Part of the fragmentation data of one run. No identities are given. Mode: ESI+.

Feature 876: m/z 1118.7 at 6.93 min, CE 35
859.4: 3 | 892.1: 2 | 1043.6: 8 | 1097.5: 4 | 1100.1: 6 | 1101.4: 100

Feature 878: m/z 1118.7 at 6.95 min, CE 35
1043.3: 5 | 1070.9: 2 | 1083.5: 2 | 1100.0: 5 | 1101.4: 100

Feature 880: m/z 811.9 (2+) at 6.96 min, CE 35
308.2: 3 | 456.3: 3 | 555.2: 2 | 666.0: 9 | 667.0: 3 | 671.5: 4 | 679.8: 30 | 680.5: 31 | 681.5: 3 | 722.6: 10 | 723.5: 4 | 727.6: 3 | 736.5: 100 | 737.5: 32 | 787.8: 10 | 788.6: 11 | 793.3: 6 | 794.4: 3 | 801.9: 35 | 802.6: 5 | 994.5: 3 | 1065.5: 8 | 1066.6: 4 | 1164.6: 15 | 1165.6: 12 | 1166.6: 3 | 1221.6: 7 | 1222.7: 5

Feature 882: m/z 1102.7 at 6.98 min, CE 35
339.2: 4 | 485.2: 10 | 486.3: 10 | 504.3: 5 | 536.2: 3 | 598.2: 2 | 607.3: 9 | 608.2: 3 | 632.3: 3 | 647.3: 17 | 648.3: 7 | 665.3: 100 | 666.3: 31 | 667.4: 5 | 745.3: 3 | 746.2: 3 | 834.4: 4 | 859.3: 4 | 874.5: 3 | 891.7: 7 | 892.4: 11 | 893.4: 10 | 1043.4: 28 | 1044.4: 20 | 1045.5: 4 | 1083.5: 15 | 1084.6: 15 | 1085.6: 4

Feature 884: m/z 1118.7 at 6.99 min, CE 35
866.0: 3 | 892.4: 3 | 1016.9: 3 | 1099.5: 2 | 1101.3: 100 | 1102.1: 4

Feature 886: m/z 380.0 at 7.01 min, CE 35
310.0: 100 | 311.1: 43 | 312.0: 96 | 313.1: 10

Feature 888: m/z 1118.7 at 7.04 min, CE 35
867.7: 4 | 951.8: 2 | 963.2: 2 | 1043.2: 3 | 1080.8: 2 | 1099.0: 3 | 1101.4: 100

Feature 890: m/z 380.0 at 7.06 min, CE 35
310.0: 78 | 311.0: 44 | 311.9: 100 | 312.9: 11

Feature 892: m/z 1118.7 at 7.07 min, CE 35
1043.6: 2 | 1070.3: 4 | 1083.4: 2 | 1101.4: 100

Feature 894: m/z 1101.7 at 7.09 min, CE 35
339.2: 3 | 372.3: 2 | 485.3: 13 | 486.3: 8 | 504.3: 4 | 514.3: 4 | 536.4: 3 | 607.2: 11 | 608.5: 4 | 632.2: 5 | 647.3: 20 | 648.3: 7 | 665.3: 100 | 666.3: 29 | 745.3: 3 | 834.2: 7 | 859.3: 5 | 891.5: 4 | 892.5: 15 | 970.7: 3 | 971.5: 3 | 988.4: 3 | 1043.4: 31 | 1044.5: 10 | 1083.5: 20 | 1084.7: 12

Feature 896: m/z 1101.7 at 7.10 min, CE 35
339.2: 6 | 391.2: 2 | 485.2: 15 | 486.2: 10 | 504.2: 4 | 514.2: 3 | 536.3: 3 | 598.2: 3 | 607.4: 8 | 608.3: 2 | 632.3: 3 | 647.3: 20 | 648.4: 4 | 665.3: 100 | 666.3: 22 | 745.3: 3 | 834.3: 3 | 859.4: 3 | 891.8: 9 | 892.4: 10 | 893.4: 3 | 970.5: 3 | 988.4: 3 | 1043.4: 34 | 1044.5: 5 | 1073.3: 2 | 1083.5: 25 | 1084.6: 12

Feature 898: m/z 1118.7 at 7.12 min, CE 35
892.1: 2 | 1082.2: 3 | 1083.8: 3 | 1101.4: 100

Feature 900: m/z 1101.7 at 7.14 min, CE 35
339.2: 4 | 391.2: 3 | 485.3: 13 | 486.3: 11 | 504.3: 5 | 536.2: 3 | 607.3: 8 | 608.4: 3 | 632.3: 4 | 647.3: 21 | 648.2: 6 | 665.3: 100 | 666.2: 24 | 746.2: 2 | 834.4: 3 | 859.4: 5 | 891.2: 2 | 892.3: 13 | 893.3: 2 | 988.5: 3 | 1042.8: 2 | 1043.5: 26 | 1044.5: 5 | 1083.5: 20 | 1084.5: 10

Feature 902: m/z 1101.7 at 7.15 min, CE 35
339.2: 6 | 372.2: 2 | 391.3: 2 | 485.3: 13 | 486.3: 8 | 504.3: 3 | 514.4: 3 | 536.2: 3 | 598.3: 2 | 607.3: 9 | 632.2: 5 | 647.3: 22 | 648.4: 6 | 665.3: 100 | 666.3: 23 | 745.4: 4 | 746.4: 3 | 834.4: 4 | 859.3: 2 | 891.4: 6 | 892.3: 13 | 970.4: 3 | 988.4: 3 | 1043.4: 35 | 1044.5: 6 | 1083.6: 19 | 1084.6: 11

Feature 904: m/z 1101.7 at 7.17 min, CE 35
339.3: 5 | 391.2: 3 | 485.3: 10 | 486.2: 10 | 504.2: 3 | 536.3: 5 | 579.4: 2 | 598.4: 4 | 607.2: 7 | 632.3: 2 | 647.2: 21 | 648.4: 8 | 665.2: 100 | 666.3: 28 | 834.5: 4 | 835.5: 3 | 859.4: 4 | 891.4: 5 | 892.3: 12 | 893.3: 3 | 970.4: 4 | 971.4: 2 | 1043.4: 36 | 1044.5: 9 | 1073.4: 3 | 1074.6: 2 | 1083.6: 19 | 1084.6: 11

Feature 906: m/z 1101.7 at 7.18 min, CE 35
339.1: 4 | 391.3: 2 | 485.3: 14 | 486.2: 9 | 504.3: 4 | 514.3: 2 | 536.2: 3 | 607.3: 9 | 608.3: 2 | 632.2: 4 | 647.4: 21 | 648.4: 4 | 665.3: 100 | 666.3: 23 | 745.4: 3 | 834.3: 5 | 859.4: 2 | 891.3: 5 | 892.3: 14 | 970.3: 3 | 988.3: 3 | 1043.4: 36 | 1044.5: 9 | 1083.5: 21 | 1084.6: 14

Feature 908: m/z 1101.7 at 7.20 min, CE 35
339.2: 5 | 357.3: 2 | 391.2: 3 | 485.2: 11 | 486.2: 7 | 487.2: 3 | 504.2: 5 | 514.3: 3 | 536.3: 2 | 598.4: 2 | 607.3: 8 | 608.3: 2 | 632.3: 4 | 647.3: 21 | 648.4: 5 | 665.2: 100 | 666.4: 27 | 745.3: 2 | 834.3: 3 | 859.4: 3 | 891.5: 3 | 892.3: 15 | 1043.4: 26 | 1044.6: 5 | 1083.6: 24 | 1084.6: 13

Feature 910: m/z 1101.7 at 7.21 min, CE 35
339.2: 6 | 485.2: 17 | 486.3: 9 | 504.4: 3 | 514.1: 4 | 536.3: 4 | 598.3: 2 | 607.2: 12 | 608.3: 3 | 632.3: 4 | 637.3: 2 | 647.3: 25 | 648.4: 9 | 665.2: 100 | 666.3: 29 | 745.2: 4 | 834.4: 4 | 859.3: 3 | 874.0: 3 | 891.6: 7 | 892.4: 14 | 893.5: 4 | 988.6: 3 | 989.5: 2 | 1043.4: 36 | 1044.6: 9 | 1083.5: 26 | 1084.5: 10

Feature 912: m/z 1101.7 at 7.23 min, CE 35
339.1: 5 | 372.3: 2 | 391.3: 3 | 485.3: 12 | 486.3: 8 | 504.2: 4 | 514.3: 2 | 536.3: 3 | 598.3: 2 | 607.3: 10 | 608.3: 2 | 619.4: 3 | 632.2: 5 | 647.2: 21 | 648.3: 6 | 665.3: 100 | 666.3: 23 | 745.5: 3 | 834.5: 2 | 859.4: 4 | 891.4: 5 | 892.4: 16 | 988.5: 2 | 1043.4: 29 | 1044.5: 8 | 1083.6: 25 | 1084.6: 12

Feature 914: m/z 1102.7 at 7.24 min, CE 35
339.1: 5 | 391.3: 3 | 485.3: 17 | 486.2: 12 | 504.3: 4 | 514.2: 4 | 536.3: 4 | 598.4: 4 | 607.2: 9 | 608.3: 4 | 632.2: 4 | 647.3: 19 | 648.4: 6 | 665.2: 100 | 666.2: 37 | 667.3: 5 | 745.4: 4 | 834.3: 4 | 835.3: 3 | 859.3: 4 | 891.4: 6 | 892.4: 18 | 893.4: 7 | 1043.4: 32 | 1044.4: 20 | 1083.5: 24 | 1084.6: 14 | 1085.7: 4

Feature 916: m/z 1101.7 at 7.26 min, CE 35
339.2: 5 | 485.3: 15 | 486.3: 13 | 487.3: 2 | 504.2: 5 | 514.3: 2 | 598.4: 2 | 607.2: 11 | 608.3: 3 | 632.5: 4 | 647.3: 22 | 648.3: 8 | 665.2: 100 | 666.3: 26 | 745.2: 4 | 834.3: 5 | 859.2: 3 | 874.4: 2 | 891.3: 4 | 892.4: 12 | 893.4: 4 | 988.5: 4 | 1043.4: 38 | 1044.4: 8 | 1083.6: 24 | 1084.6: 12

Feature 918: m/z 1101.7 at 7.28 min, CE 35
339.3: 4 | 391.2: 3 | 485.2: 12 | 486.3: 7 | 504.3: 4 | 514.3: 3 | 536.2: 2 | 598.4: 3 | 607.3: 8 | 608.3: 2 | 632.3: 3 | 647.3: 22 | 648.4: 7 | 665.3: 100 | 666.3: 21 | 745.2: 2 | 834.3: 3 | 859.3: 4 | 875.7: 2 | 891.4: 5 | 892.4: 13 | 893.4: 3 | 971.6: 3 | 1042.9: 4 | 1043.5: 29 | 1044.5: 9 | 1083.5: 18 | 1084.5: 12

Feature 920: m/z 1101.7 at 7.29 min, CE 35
339.1: 4 | 391.4: 2 | 485.3: 14 | 486.2: 10 | 504.2: 3 | 536.3: 3 | 598.3: 3 | 607.3: 10 | 632.2: 6 | 647.3: 25 | 648.3: 7 | 665.2: 100 | 666.3: 26 | 745.4: 3 | 834.4: 3 | 859.6: 2 | 874.2: 2 | 891.5: 4 | 892.3: 10 | 893.3: 3 | 970.6: 2 | 971.6: 2 | 988.5: 4 | 1043.4: 29 | 1044.4: 9 | 1083.5: 19 | 1084.6: 12

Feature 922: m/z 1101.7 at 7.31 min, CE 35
339.1: 6 | 357.0: 3 | 391.3: 2 | 485.2: 10 | 486.3: 12 | 504.3: 3 | 514.3: 3 | 536.2: 3 | 607.4: 11 | 608.3: 2 | 619.5: 2 | 632.3: 4 | 647.3: 23 | 648.3: 8 | 665.2: 100 | 666.3: 26 | 745.2: 3 | 834.3: 4 | 859.3: 3 | 875.4: 2 | 891.7: 10 | 892.4: 13 | 893.4: 3 | 989.6: 2 | 1043.4: 36 | 1044.5: 9 | 1083.5: 22 | 1084.6: 13

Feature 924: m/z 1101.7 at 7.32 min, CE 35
339.1: 7 | 357.1: 2 | 391.2: 3 | 485.3: 11 | 486.2: 13 | 504.3: 3 | 514.3: 3 | 536.3: 3 | 607.3: 7 | 608.1: 3 | 632.3: 4 | 647.3: 20 | 648.3: 6 | 665.3: 100 | 666.3: 35 | 745.3: 5 | 834.4: 4 | 859.4: 5 | 891.4: 3 | 892.4: 13 | 893.4: 3 | 971.4: 3 | 988.4: 2 | 1043.4: 30 | 1044.5: 11 | 1073.4: 2 | 1083.5: 20 | 1084.6: 12

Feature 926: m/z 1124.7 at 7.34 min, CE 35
863.5: 2 | 898.5: 2 | 994.6: 8 | 995.5: 4 | 1037.5: 4 | 1038.6: 3 | 1061.6: 2 | 1065.6: 100 | 1066.6: 63 | 1067.6: 20 | 1095.7: 4 | 1096.6: 3 | 1105.7: 25 | 1106.6: 16 | 1107.7: 6

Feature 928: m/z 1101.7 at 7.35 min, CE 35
339.2: 5 | 391.3: 2 | 485.3: 16 | 486.3: 9 | 504.2: 4 | 514.3: 3 | 536.3: 3 | 598.2: 2 | 607.2: 10 | 608.3: 3 | 632.3: 4 | 647.2: 27 | 648.3: 9 | 665.3: 100 | 666.4: 25 | 745.2: 4 | 746.4: 2 | 834.4: 5 | 859.4: 5 | 891.5: 9 | 892.4: 9 | 893.4: 2 | 970.5: 4 | 971.6: 3 | 1043.4: 36 | 1044.5: 7 | 1083.6: 22 | 1084.6: 12

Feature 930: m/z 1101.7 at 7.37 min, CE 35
339.2: 6 | 391.2: 4 | 485.3: 17 | 486.3: 8 | 504.3: 5 | 514.2: 5 | 536.4: 3 | 598.4: 3 | 607.3: 9 | 632.2: 5 | 647.3: 26 | 648.3: 10 | 665.3: 100 | 666.3: 31 | 745.2: 4 | 746.2: 3 | 834.4: 3 | 859.4: 4 | 875.2: 3 | 891.4: 5 | 892.3: 14 | 893.3: 4 | 971.4: 3 | 988.5: 3 | 1043.4: 40 | 1044.5: 9 | 1083.5: 21 | 1084.5: 12

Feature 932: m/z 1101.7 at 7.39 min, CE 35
339.2: 5 | 391.3: 3 | 485.3: 12 | 486.4: 5 | 504.3: 4 | 536.2: 3 | 607.3: 8 | 608.3: 2 | 632.3: 5 | 647.3: 27 | 648.4: 6 | 665.3: 100 | 666.3: 27 | 746.2: 2 | 834.5: 4 | 859.4: 4 | 874.4: 2 | 891.4: 4 | 892.4: 13 | 893.5: 3 | 1043.4: 36 | 1044.5: 10 | 1083.0: 3 | 1083.6: 21 | 1084.6: 11

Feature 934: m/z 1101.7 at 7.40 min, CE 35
339.3: 6 | 357.2: 3 | 391.4: 5 | 485.2: 12 | 486.2: 12 | 504.2: 3 | 514.2: 3 | 536.2: 3 | 607.3: 10 | 608.5: 3 | 632.3: 3 | 637.3: 2 | 647.2: 21 | 648.3: 8 | 665.3: 100 | 666.3: 29 | 745.4: 5 | 834.4: 3 | 859.3: 3 | 891.2: 6 | 892.3: 14 | 970.4: 3 | 971.3: 3 | 988.4: 3 | 1043.4: 40 | 1044.3: 9 | 1083.5: 27 | 1084.5: 15

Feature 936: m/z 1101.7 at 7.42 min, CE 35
339.1: 6 | 391.2: 3 | 485.3: 11 | 486.3: 10 | 504.3: 4 | 514.3: 2 | 536.2: 3 | 598.4: 3 | 607.3: 11 | 632.3: 4 | 647.3: 20 | 648.4: 7 | 665.3: 100 | 666.3: 27 | 745.3: 4 | 746.4: 2 | 834.4: 3 | 859.2: 3 | 891.4: 5 | 892.3: 11 | 893.4: 3 | 970.4: 5 | 971.5: 3 | 988.4: 3 | 1043.4: 36 | 1044.5: 6 | 1083.5: 20 | 1084.7: 12

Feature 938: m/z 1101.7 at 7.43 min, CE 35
339.2: 4 | 391.1: 2 | 485.3: 13 | 486.4: 11 | 504.4: 6 | 536.2: 5 | 607.2: 7 | 608.4: 3 | 632.4: 4 | 637.3: 3 | 647.2: 22 | 648.4: 9 | 665.3: 100 | 666.3: 31 | 745.4: 2 | 834.4: 3 | 859.3: 3 | 874.4: 3 | 891.5: 4 | 892.4: 16 | 893.4: 2 | 970.5: 2 | 1043.4: 37 | 1044.6: 8 | 1083.6: 25 | 1084.7: 14

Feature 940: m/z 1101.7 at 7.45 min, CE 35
339.3: 5 | 391.2: 2 | 485.2: 14 | 486.2: 12 | 487.4: 2 | 504.2: 5 | 598.2: 3 | 607.1: 10 | 608.3: 4 | 632.3: 5 | 647.3: 26 | 648.3: 10 | 665.2: 100 | 666.3: 32 | 745.4: 3 | 834.1: 5 | 859.3: 5 | 873.5: 3 | 874.5: 3 | 891.5: 5 | 892.4: 9 | 893.5: 3 | 970.5: 2 | 988.4: 3 | 1043.3: 33 | 1044.4: 11 | 1083.5: 22 | 1084.5: 14

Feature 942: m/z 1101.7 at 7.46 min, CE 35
339.3: 4 | 357.2: 2 | 485.2: 14 | 486.2: 8 | 504.3: 3 | 514.3: 3 | 598.4: 2 | 607.3: 8 | 608.3: 2 | 632.3: 5 | 647.2: 17 | 648.2: 8 | 665.3: 100 | 666.3: 28 | 745.3: 5 | 816.3: 2 | 834.3: 5 | 859.5: 4 | 891.5: 6 | 892.5: 11 | 893.4: 3 | 970.4: 3 | 1043.4: 28 | 1044.5: 7 | 1083.5: 18 | 1084.6: 10

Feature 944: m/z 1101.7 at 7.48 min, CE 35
339.2: 5 | 357.1: 3 | 372.3: 3 | 391.2: 3 | 485.4: 16 | 486.4: 9 | 504.2: 3 | 607.3: 10 | 608.4: 3 | 632.3: 5 | 647.2: 23 | 648.4: 7 | 665.2: 100 | 666.3: 29 | 745.2: 5 | 834.3: 4 | 859.4: 4 | 873.9: 3 | 891.5: 7 | 892.3: 12 | 893.3: 2 | 970.5: 3 | 971.5: 2 | 988.4: 4 | 1043.4: 35 | 1044.6: 7 | 1083.6: 25 | 1084.6: 10

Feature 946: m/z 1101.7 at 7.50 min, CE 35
339.1: 4 | 372.3: 4 | 391.1: 3 | 485.2: 11 | 486.3: 10 | 504.3: 3 | 514.3: 3 | 536.3: 3 | 607.2: 9 | 608.3: 2 | 632.3: 5 | 647.3: 20 | 648.3: 7 | 665.3: 100 | 666.3: 28 | 745.3: 4 | 834.5: 4 | 859.3: 4 | 891.6: 6 | 892.4: 13 | 971.5: 3 | 1043.4: 38 | 1044.6: 8 | 1083.6: 22 | 1084.6: 12

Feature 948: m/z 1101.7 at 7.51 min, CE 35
339.3: 7 | 357.1: 2 | 391.2: 2 | 485.2: 14 | 486.2: 10 | 504.3: 3 | 514.2: 4 | 536.1: 4 | 598.3: 3 | 607.3: 9 | 632.3: 7 | 637.2: 3 | 647.3: 23 | 648.3: 6 | 665.2: 100 | 666.3: 29 | 745.2: 3 | 834.5: 3 | 859.4: 4 | 891.4: 4 | 892.3: 18 | 988.6: 2 | 1043.4: 31 | 1044.5: 9 | 1073.5: 2 | 1074.5: 2 | 1083.6: 28 | 1084.6: 13

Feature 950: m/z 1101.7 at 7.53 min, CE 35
339.3: 6 | 391.3: 3 | 485.3: 13 | 486.3: 10 | 504.2: 4 | 514.2: 3 | 536.3: 4 | 607.3: 10 | 608.2: 4 | 632.2: 4 | 647.3: 22 | 648.4: 6 | 665.3: 100 | 666.3: 29 | 745.1: 3 | 834.5: 4 | 859.2: 3 | 875.3: 2 | 891.7: 4 | 892.5: 12 | 970.4: 2 | 1043.5: 34 | 1044.6: 8 | 1083.6: 25 | 1084.6: 7

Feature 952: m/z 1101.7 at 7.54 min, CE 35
339.2: 4 | 357.2: 3 | 372.3: 2 | 391.4: 3 | 485.3: 16 | 486.2: 9 | 487.2: 2 | 504.2: 4 | 598.3: 3 | 607.3: 8 | 632.3: 4 | 647.2: 21 | 648.3: 7 | 665.3: 100 | 666.3: 29 | 745.4: 3 | 746.4: 3 | 834.2: 4 | 891.5: 7 | 892.3: 12 | 1043.4: 30 | 1044.4: 6 | 1083.6: 21 | 1084.6: 10

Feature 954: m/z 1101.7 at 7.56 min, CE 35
339.2: 3 | 391.3: 3 | 485.3: 15 | 486.3: 10 | 504.3: 4 | 535.2: 2 | 536.4: 3 | 599.4: 3 | 607.3: 9 | 608.5: 2 | 632.3: 4 | 647.3: 21 | 648.4: 9 | 665.2: 100 | 666.2: 26 | 745.2: 3 | 746.2: 4 | 833.5: 2 | 834.6: 3 | 859.3: 4 | 891.4: 6 | 892.4: 15 | 893.4: 2 | 970.6: 2 | 1043.4: 33 | 1044.6: 9 | 1083.5: 20 | 1084.5: 11

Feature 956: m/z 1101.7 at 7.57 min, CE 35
339.1: 6 | 372.3: 2 | 391.2: 2 | 485.3: 14 | 486.2: 8 | 487.2: 3 | 504.3: 5 | 536.4: 2 | 598.2: 3 | 607.3: 7 | 608.3: 2 | 632.3: 4 | 647.3: 17 | 648.3: 7 | 665.3: 100 | 666.4: 31 | 745.3: 5 | 834.4: 6 | 859.2: 3 | 891.7: 8 | 892.4: 11 | 893.3: 3 | 970.3: 2 | 1042.9: 3 | 1043.5: 28 | 1044.4: 9 | 1083.5: 22 | 1084.6: 14

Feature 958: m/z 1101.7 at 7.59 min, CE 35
339.2: 5 | 391.2: 3 | 485.3: 12 | 486.3: 11 | 504.3: 5 | 536.2: 3 | 598.2: 3 | 607.2: 10 | 632.4: 4 | 637.3: 2 | 647.3: 25 | 648.4: 8 | 665.2: 100 | 666.3: 32 | 745.3: 4 | 834.3: 4 | 859.3: 5 | 875.2: 2 | 891.3: 6 | 892.3: 14 | 893.3: 3 | 970.5: 3 | 988.5: 2 | 1043.3: 30 | 1044.5: 8 | 1083.5: 22 | 1084.6: 13

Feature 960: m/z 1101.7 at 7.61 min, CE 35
339.1: 7 | 391.2: 2 | 485.3: 15 | 486.2: 12 | 504.1: 3 | 514.4: 3 | 536.2: 3 | 607.3: 12 | 619.4: 2 | 632.3: 2 | 647.3: 18 | 648.3: 8 | 665.2: 100 | 666.2: 24 | 745.3: 3 | 746.4: 2 | 834.3: 4 | 859.4: 5 | 891.5: 6 | 892.4: 11 | 893.4: 3 | 988.5: 2 | 1043.4: 31 | 1044.4: 7 | 1083.6: 23 | 1084.7: 11

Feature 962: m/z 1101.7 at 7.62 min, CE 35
339.3: 4 | 391.3: 2 | 485.2: 14 | 486.2: 13 | 504.4: 5 | 514.2: 3 | 598.3: 3 | 607.2: 10 | 608.4: 3 | 647.2: 25 | 648.4: 5 | 665.3: 100 | 666.3: 29 | 744.9: 2 | 746.4: 3 | 778.3: 3 | 834.3: 8 | 859.6: 3 | 891.4: 5 | 892.3: 11 | 893.4: 3 | 970.6: 3 | 988.4: 3 | 989.6: 3 | 1043.4: 35 | 1044.4: 9 | 1083.6: 24 | 1084.6: 16

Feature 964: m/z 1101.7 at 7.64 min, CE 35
339.2: 6 | 372.2: 2 | 391.3: 3 | 485.3: 15 | 486.3: 9 | 504.3: 3 | 579.3: 2 | 598.3: 4 | 607.3: 8 | 632.4: 4 | 647.2: 21 | 648.4: 7 | 665.3: 100 | 666.3: 31 | 745.3: 4 | 833.1: 2 | 834.4: 5 | 859.3: 5 | 891.6: 5 | 892.3: 15 | 893.3: 3 | 971.5: 2 | 1043.3: 31 | 1044.3: 8 | 1083.6: 24 | 1084.6: 9

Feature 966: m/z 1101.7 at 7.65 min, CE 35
339.1: 3 | 485.3: 12 | 486.3: 10 | 487.4: 2 | 504.2: 4 | 514.6: 2 | 536.3: 2 | 607.3: 10 | 608.4: 3 | 632.3: 3 | 647.3: 21 | 648.3: 9 | 665.3: 100 | 666.3: 41 | 667.4: 5 | 746.4: 3 | 834.3: 5 | 835.2: 2 | 859.4: 2 | 874.5: 3 | 891.6: 7 | 892.4: 13 | 893.4: 7 | 1043.4: 34 | 1044.4: 18 | 1083.6: 21 | 1084.6: 12 | 1085.7: 4

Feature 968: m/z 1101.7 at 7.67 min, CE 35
339.3: 5 | 357.3: 3 | 391.2: 4 | 485.3: 7 | 486.3: 9 | 504.3: 3 | 536.3: 3 | 598.4: 2 | 607.3: 10 | 608.4: 3 | 632.3: 4 | 647.3: 17 | 648.4: 6 | 665.3: 100 | 666.4: 26 | 745.3: 3 | 833.5: 2 | 834.4: 3 | 859.4: 5 | 891.6: 3 | 892.4: 10 | 970.6: 4 | 971.4: 2 | 988.8: 4 | 1043.4: 34 | 1044.5: 7 | 1083.6: 23 | 1084.7: 11

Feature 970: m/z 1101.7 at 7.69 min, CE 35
339.2: 7 | 372.4: 2 | 391.3: 5 | 438.3: 2 | 485.2: 9 | 486.2: 9 | 504.2: 4 | 514.3: 3 | 536.1: 2 | 598.3: 3 | 607.2: 8 | 608.3: 3 | 619.4: 2 | 632.3: 4 | 647.2: 19 | 648.3: 10 | 665.3: 100 | 666.3: 30 | 834.3: 4 | 859.3: 3 | 891.2: 3 | 892.3: 11 | 893.4: 6 | 970.4: 3 | 1043.4: 28 | 1044.4: 11 | 1083.5: 33 | 1084.7: 17

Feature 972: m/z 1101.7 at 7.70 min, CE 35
339.2: 6 | 391.3: 2 | 485.2: 10 | 486.2: 10 | 504.1: 3 | 514.3: 2 | 536.3: 2 | 607.2: 10 | 608.2: 3 | 632.4: 5 | 647.3: 23 | 648.3: 7 | 665.3: 100 | 666.2: 26 | 745.4: 3 | 834.2: 3 | 859.3: 3 | 891.4: 5 | 892.3: 14 | 893.5: 3 | 970.4: 3 | 971.3: 2 | 988.4: 3 | 1043.3: 31 | 1044.4: 7 | 1083.5: 19 | 1084.6: 11

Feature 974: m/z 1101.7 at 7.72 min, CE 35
339.2: 5 | 391.3: 3 | 485.3: 11 | 486.2: 8 | 504.2: 6 | 514.4: 3 | 536.2: 3 | 598.2: 2 | 607.2: 9 | 632.4: 5 | 647.3: 20 | 648.3: 8 | 665.3: 100 | 666.4: 27 | 745.3: 3 | 834.4: 4 | 859.6: 3 | 891.6: 4 | 892.4: 12 | 893.4: 2 | 988.5: 3 | 1043.5: 32 | 1044.6: 7 | 1083.7: 17 | 1084.6: 11

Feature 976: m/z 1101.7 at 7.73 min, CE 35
339.2: 6 | 372.2: 2 | 391.2: 3 | 485.3: 12 | 486.3: 8 | 504.2: 4 | 514.2: 4 | 536.2: 3 | 607.3: 10 | 632.5: 4 | 637.4: 2 | 647.2: 20 | 648.3: 9 | 665.3: 100 | 666.4: 22 | 745.4: 3 | 834.3: 3 | 859.3: 3 | 874.3: 2 | 891.3: 4 | 892.4: 15 | 893.5: 3 | 1043.4: 34 | 1044.5: 10 | 1083.5: 26 | 1084.7: 11

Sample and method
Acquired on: LTQ-FT (Thermo Fisher Scientific)
Sample: blank or medium control
Project: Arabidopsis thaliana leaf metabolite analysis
